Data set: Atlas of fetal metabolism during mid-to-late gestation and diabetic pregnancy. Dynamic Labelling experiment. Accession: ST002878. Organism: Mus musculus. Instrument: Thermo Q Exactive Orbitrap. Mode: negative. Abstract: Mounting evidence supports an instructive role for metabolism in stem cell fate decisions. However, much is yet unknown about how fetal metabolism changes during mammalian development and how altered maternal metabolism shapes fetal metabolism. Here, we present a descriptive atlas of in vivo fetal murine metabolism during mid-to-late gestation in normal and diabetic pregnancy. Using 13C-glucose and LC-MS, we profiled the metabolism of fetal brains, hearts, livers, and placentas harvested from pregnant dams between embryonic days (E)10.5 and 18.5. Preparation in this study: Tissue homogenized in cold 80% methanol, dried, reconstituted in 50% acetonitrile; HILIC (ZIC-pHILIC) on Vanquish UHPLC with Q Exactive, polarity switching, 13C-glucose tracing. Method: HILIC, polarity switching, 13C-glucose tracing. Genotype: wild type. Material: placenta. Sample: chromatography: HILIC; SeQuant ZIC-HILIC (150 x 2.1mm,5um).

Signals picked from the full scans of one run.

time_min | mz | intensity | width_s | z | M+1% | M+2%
3.74 | 231.043 | 5.7e4 | 42 | - | - | -
3.74 | 166.023 | 3.6e4 | 22 | - | - | -
3.74 | 173.092 | 3.5e4 | 64 | - | - | -
3.74 | 166.010 | 3.1e4 | 25 | - | - | -
3.74 | 273.043 | 2.7e4 | 13 | - | - | -
3.74 | 190.017 | 2.5e4 | 39 | - | - | -
3.74 | 106.979 | 2.4e4 | 25 | - | - | -
3.74 | 377.104 | 2.2e4 | 22 | - | - | -
3.74 | 243.080 | 1.7e4 | 48 | - | - | -
3.74 | 281.113 | 1.5e4 | 19 | - | - | -
3.74 | 199.071 | 1.2e4 | 32 | - | - | -
3.74 | 248.149 | 1.2e4 | 29 | - | - | -
3.74 | 207.138 | 1.2e4 | 51 | - | - | -
3.80 | 135.044 | 9.9e4 | 29 | - | - | -
3.80 | 185.055 | 7.6e4 | 45 | - | - | -
3.80 | 246.056 | 7.3e4 | 58 | - | - | -
3.80 | 104.042 | 5.9e4 | 45 | - | - | -
3.80 | 193.081 | 4.6e4 | 45 | - | - | -
3.80 | 210.043 | 3.0e4 | 35 | - | - | -
3.80 | 105.045 | 2.6e4 | 26 | - | - | -
3.80 | 166.046 | 2.6e4 | 35 | - | - | -
3.80 | 126.904 | 2.5e4 | 120 | - | - | -
3.80 | 124.006 | 2.5e4 | 94 | - | - | -
3.80 | 260.917 | 2.2e4 | 113 | - | - | -
3.80 | 379.908 | 1.6e4 | 100 | - | - | -
3.80 | 179.055 | 1.6e4 | 106 | - | - | -
3.80 | 344.145 | 1.6e4 | 48 | - | - | -
3.80 | 260.128 | 1.5e4 | 97 | - | - | -
3.80 | 236.124 | 1.3e4 | 19 | - | - | -
3.80 | 264.160 | 1.2e4 | 45 | - | - | -
3.80 | 227.991 | 1.2e4 | 19 | - | - | -
3.80 | 151.075 | 9.5e3 | 19 | - | - | -
3.85 | 258.920 | 2.1e5 | 145 | - | - | -
3.85 | 163.039 | 9.4e4 | 23 | - | - | -
3.85 | 173.044 | 4.9e4 | 221 | - | - | -
3.85 | 199.037 | 4.9e4 | 45 | - | - | -
3.85 | 164.057 | 4.8e4 | 26 | - | - | -
3.85 | 74.023 | 4.5e4 | 51 | - | - | -
3.85 | 251.078 | 3.2e4 | 51 | - | - | -
3.85 | 119.049 | 2.8e4 | 48 | - | - | -
3.85 | 253.085 | 2.8e4 | 174 | - | - | -
3.85 | 149.055 | 2.7e4 | 19 | - | - | -
3.85 | 226.009 | 1.5e4 | 32 | - | - | -
3.85 | 301.931 | 1.3e4 | 80 | - | - | -
3.85 | 117.066 | 1.2e4 | 110 | - | - | -
3.85 | 119.034 | 1.1e4 | 16 | - | - | -
3.90 | 253.130 | 5.8e4 | 39 | - | - | -
3.90 | 296.099 | 5.7e4 | 35 | - | - | -
3.90 | 265.043 | 5.2e4 | 19 | - | - | -
3.90 | 259.920 | 4.5e4 | 142 | - | - | -
3.90 | 203.031 | 3.8e4 | 19 | - | - | -
3.90 | 224.012 | 3.6e4 | 48 | - | - | -
3.90 | 199.953 | 3.0e4 | 113 | - | - | -
3.90 | 197.055 | 2.6e4 | 38 | - | - | -
3.90 | 215.128 | 2.3e4 | 29 | - | - | -
3.96 | 279.038 | 1.8e5 | 23 | 1 | 17 | 36
3.96 | 156.102 | 1.5e5 | 39 | - | - | -
3.96 | 279.067 | 6.8e4 | 16 | - | - | -
3.96 | 257.924 | 6.4e4 | 149 | - | - | -
3.96 | 217.051 | 5.2e4 | 39 | - | - | -
3.96 | 110.035 | 4.4e4 | 19 | - | - | -
3.96 | 123.055 | 3.7e4 | 135 | - | - | -
3.96 | 216.087 | 3.5e4 | 52 | - | - | -
3.96 | 454.148 | 3.4e4 | 16 | - | - | -
3.96 | 425.119 | 2.7e4 | 13 | - | - | -
3.96 | 372.969 | 2.7e4 | 48 | - | - | -
3.96 | 311.168 | 2.3e4 | 139 | - | - | -
4.01 | 92.037 | 9.7e4 | 26 | - | - | -
4.01 | 203.102 | 8.2e4 | 39 | - | - | -
4.01 | 152.034 | 7.2e4 | 166 | - | - | -
4.01 | 326.123 | 6.3e4 | 64 | - | - | -
4.01 | 351.131 | 3.9e4 | 16 | - | - | -
4.01 | 470.007 | 3.9e4 | 135 | - | - | -
4.01 | 300.111 | 3.8e4 | 22 | - | - | -
4.01 | 425.012 | 3.7e4 | 13 | - | - | -
4.01 | 200.055 | 3.3e4 | 32 | - | - | -
4.01 | 153.066 | 2.1e4 | 48 | - | - | -
4.01 | 366.962 | 2.0e4 | 17 | - | - | -
4.07 | 89.028 | 2.1e5 | 22 | - | - | -
4.07 | 201.056 | 1.5e5 | 26 | 1 | 17 | -
4.07 | 71.012 | 1.5e5 | 29 | - | - | -
4.07 | 341.078 | 1.3e5 | 20 | - | - | -
4.07 | 192.064 | 1.3e5 | 29 | - | - | -
4.07 | 408.140 | 8.4e4 | 20 | - | - | -
4.07 | 150.021 | 6.7e4 | 35 | - | - | -
4.07 | 294.178 | 5.4e4 | 112 | - | - | -
4.07 | 188.060 | 5.3e4 | 22 | - | - | -
4.07 | 269.102 | 5.0e4 | 45 | - | - | -
4.07 | 133.030 | 4.8e4 | 19 | - | - | -
4.07 | 200.060 | 3.9e4 | 26 | - | - | -
4.07 | 167.052 | 3.5e4 | 102 | - | - | -
4.07 | 135.065 | 3.3e4 | 29 | - | - | -
4.07 | 262.086 | 2.6e4 | 26 | - | - | -
4.07 | 281.150 | 2.3e4 | 122 | - | - | -
4.12 | 273.985 | 1.5e5 | 26 | - | - | -
4.12 | 245.077 | 1.5e5 | 26 | - | - | -
4.12 | 292.139 | 1.5e5 | 42 | 1 | 16 | -
4.12 | 90.017 | 1.4e5 | 26 | - | - | -
4.12 | 90.029 | 1.2e5 | 20 | - | - | -
4.12 | 287.989 | 6.4e4 | 26 | - | - | -
